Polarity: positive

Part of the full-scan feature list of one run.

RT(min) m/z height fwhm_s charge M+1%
0.03 298.042 1.1e4 17 - -
0.09 279.092 7.6e3 13 - -
0.09 241.976 3.9e3 2 - -
0.10 202.011 4.6e3 5 - -
0.11 216.086 3.4e3 9 - -
0.13 129.977 4.2e3 5 - -
0.13 339.066 3.0e3 6 - -
0.19 218.974 4.7e3 10 - -
0.19 231.904 5.7e3 8 - -
0.22 202.011 4.4e3 9 - -
0.24 357.079 3.5e3 11 - -
0.24 307.905 3.5e3 4 - -
0.25 218.974 4.4e3 2 - -
0.25 241.979 3.7e3 2 - -
0.26 295.120 2.1e4 3 1 12
0.26 216.086 3.1e3 2 - -
0.26 322.140 4.0e3 2 - -
0.28 85.086 3.1e3 2 - -
0.29 257.125 3.0e3 3 - -
0.30 305.151 1.8e4 1 - -
0.30 259.140 1.1e4 1 - -
0.30 215.224 8.7e3 3 - -
0.30 307.144 6.7e3 2 - -
0.30 230.889 3.9e3 13 - -
0.30 303.110 1.9e4 1 - -
0.30 293.120 1.1e4 3 1 16
0.30 126.997 1.0e4 2 - -
0.30 341.099 8.5e3 1 - -
0.30 145.007 8.3e3 2 - -
0.30 168.023 7.7e3 2 - -
0.30 199.611 6.3e3 2 - -
0.30 239.032 5.7e3 2 - -
0.30 186.034 5.4e3 2 - -
0.30 189.052 4.7e3 2 - -
0.30 177.571 4.1e3 2 - -
0.30 221.020 3.8e3 2 - -
0.31 262.007 2.2e4 1 - -
0.31 146.028 1.9e4 2 - -
0.31 182.961 1.6e4 1 - -
0.31 178.120 1.3e4 2 2 19
0.31 200.973 1.3e4 1 - -
0.31 323.093 1.1e4 2 1 34
0.31 258.985 1.1e4 2 - -
0.31 244.165 1.1e4 2 - -
0.31 300.075 1.0e4 2 - -
0.31 168.564 9.5e3 2 - -
0.31 245.234 9.3e3 2 1 19
0.31 73.530 7.4e3 2 - -
0.31 195.994 7.1e3 1 - -
0.31 159.559 6.6e3 2 - -
0.31 372.262 6.1e3 2 - -
0.31 282.064 5.3e3 2 - -
0.31 188.056 5.2e3 2 - -
0.31 263.932 4.1e3 2 - -
0.31 82.536 3.9e3 2 - -
0.31 149.951 3.6e3 2 - -
0.31 68.981 3.5e3 2 - -
0.31 197.620 3.2e3 2 - -
0.31 216.950 1.1e4 2 - -
0.32 262.140 3.5e3 2 - -
0.32 169.093 1.8e4 1 - -
0.32 524.996 1.7e4 1 - -
0.32 321.033 1.3e4 1 - -
0.32 540.973 1.3e4 1 - -
0.32 218.148 1.2e4 3 - -
0.32 356.909 7.7e3 1 - -
0.32 592.985 7.3e3 1 - -
0.32 185.112 5.0e3 3 - -
0.32 220.166 3.2e3 1 - -
0.33 479.006 2.2e4 1 - -
0.33 531.019 1.9e4 1 - -
0.33 427.153 1.5e4 1 - -
0.33 614.979 1.3e4 1 - -
0.33 456.846 1.1e4 2 - -
0.33 682.963 9.4e3 1 - -
0.33 576.849 8.0e3 1 - -
0.33 492.887 7.6e3 2 - -
0.33 628.863 7.5e3 1 - -
0.33 560.877 7.3e3 1 - -
0.33 524.835 7.2e3 1 - -
0.33 361.001 6.6e3 2 - -
0.33 750.957 6.3e3 1 - -
0.33 178.057 6.0e3 2 - -
0.33 608.958 5.5e3 1 - -
0.33 189.159 5.4e3 2 - -
0.33 780.812 4.8e3 1 - -
0.33 503.237 3.6e3 1 - -
0.33 177.060 3.2e3 1 - -
0.33 200.040 2.0e4 2 - -
0.33 886.768 2.0e4 1 - -
0.33 870.793 1.9e4 1 - -
0.33 494.978 1.9e4 1 - -
0.33 480.838 1.8e4 1 - -
0.33 464.865 1.7e4 1 - -
0.33 578.942 1.7e4 1 - -
0.33 342.860 1.6e4 1 - -
0.33 310.913 1.5e4 1 - -
0.33 124.922 1.4e4 1 - -
0.33 498.906 1.3e4 1 - -
0.33 566.894 1.2e4 1 - -
0.33 412.848 1.0e4 1 - -
0.33 938.777 1.0e4 1 - -
0.33 90.975 9.1e3 2 - -
0.33 634.882 8.4e3 1 - -
0.33 510.950 8.3e3 1 - -
0.33 600.840 8.0e3 1 - -
0.33 766.927 7.6e3 1 - -
0.33 702.867 7.2e3 1 - -
0.33 684.802 6.9e3 1 - -
0.33 336.845 6.9e3 1 - -
0.33 351.990 6.7e3 1 - -
0.33 668.831 5.6e3 1 - -
0.33 380.900 5.3e3 1 - -
0.33 367.963 5.0e3 1 - -
0.33 770.859 4.5e3 1 - -
0.33 188.175 3.2e3 2 - -
0.34 371.032 1.4e4 1 - -
0.34 231.988 1.1e4 1 - -
0.34 590.972 7.3e3 1 - -
0.34 355.058 6.4e3 1 - -
0.34 179.088 6.0e3 2 - -
0.34 574.999 6.0e3 1 - -
0.34 239.918 2.2e4 1 - -
0.34 197.101 8.7e3 2 - -
0.34 213.074 8.0e3 2 - -
0.34 150.011 7.2e3 1 - -
0.34 321.934 5.6e3 2 - -
0.34 212.850 4.2e3 1 - -
0.35 201.933 1.4e4 1 - -
0.35 164.929 1.3e4 2 - -
0.35 196.877 1.2e4 1 - -
0.35 228.038 1.1e4 1 - -
0.35 221.017 8.5e3 2 - -
0.35 157.107 3.1e3 2 - -
0.35 110.069 1.6e4 1 - -
0.35 353.053 1.5e4 1 - -
0.35 169.055 1.4e4 1 - -
0.35 185.958 1.1e4 2 - -
0.35 151.046 1.1e4 2 - -
0.35 332.987 1.1e4 2 - -
0.35 162.955 6.4e3 1 - -
0.35 137.068 5.8e3 2 - -
0.35 363.971 3.9e3 1 - -
0.36 241.029 1.5e4 3 - -
0.36 291.130 1.3e4 2 - -
0.36 305.000 1.2e4 2 - -
0.36 326.013 9.3e3 1 - -
0.36 192.023 8.7e3 2 - -
0.36 124.998 8.2e3 1 - -
0.36 320.977 7.8e3 2 - -
0.36 298.994 7.7e3 2 - -
0.36 274.989 6.4e3 2 - -
0.36 301.187 5.7e3 1 - -
0.36 290.962 5.7e3 2 - -
0.36 304.160 5.4e3 2 - -
0.36 341.985 4.2e3 2 - -
0.36 195.000 3.8e3 2 - -
0.36 142.946 3.3e3 3 - -
0.36 489.117 2.2e4 2 - -
0.36 253.007 2.1e4 2 - -
0.36 159.075 1.8e4 1 - -
0.36 84.042 1.5e4 1 - -
0.36 511.100 1.4e4 2 - -
0.36 126.021 1.4e4 1 - -
0.36 221.187 1.1e4 2 - -
0.36 324.048 5.5e3 2 - -
0.36 533.080 4.1e3 2 - -
0.36 313.028 4.1e3 1 - -
0.36 346.035 3.4e3 2 - -
0.36 276.157 3.2e3 3 - -
0.37 112.998 2.2e4 2 - -
0.37 80.972 4.3e3 2 - -
0.37 382.078 4.1e3 3 - -
0.37 315.201 4.0e3 1 - -
0.37 414.978 3.3e3 4 - -
0.37 268.982 3.3e3 3 - -
0.37 97.026 3.0e3 2 - -
0.37 114.065 1.8e4 2 - -
0.38 146.115 2.3e4 1 - -
0.38 292.104 1.6e4 2 1 10
0.38 471.060 1.2e4 2 - -
0.38 136.047 9.4e3 1 - -
0.38 354.078 8.7e3 2 - -
0.38 310.113 5.8e3 1 - -
0.38 138.053 4.6e3 2 - -
0.38 154.057 4.5e3 2 - -
0.38 509.018 4.3e3 2 - -
0.38 663.093 3.6e3 2 - -
0.38 369.253 3.5e3 1 - -
0.38 352.064 3.2e3 3 - -
0.38 503.006 3.1e3 2 - -
0.38 493.044 3.0e3 2 - -
0.38 348.071 2.0e4 2 - -
0.38 298.052 1.7e4 2 - -
0.38 244.078 1.3e4 2 - -
0.38 487.032 1.2e4 2 - -
0.38 329.194 1.1e4 2 1 19
0.38 277.212 1.0e4 2 - -
0.38 308.091 6.4e3 3 - -
0.38 177.006 4.9e3 5 - -
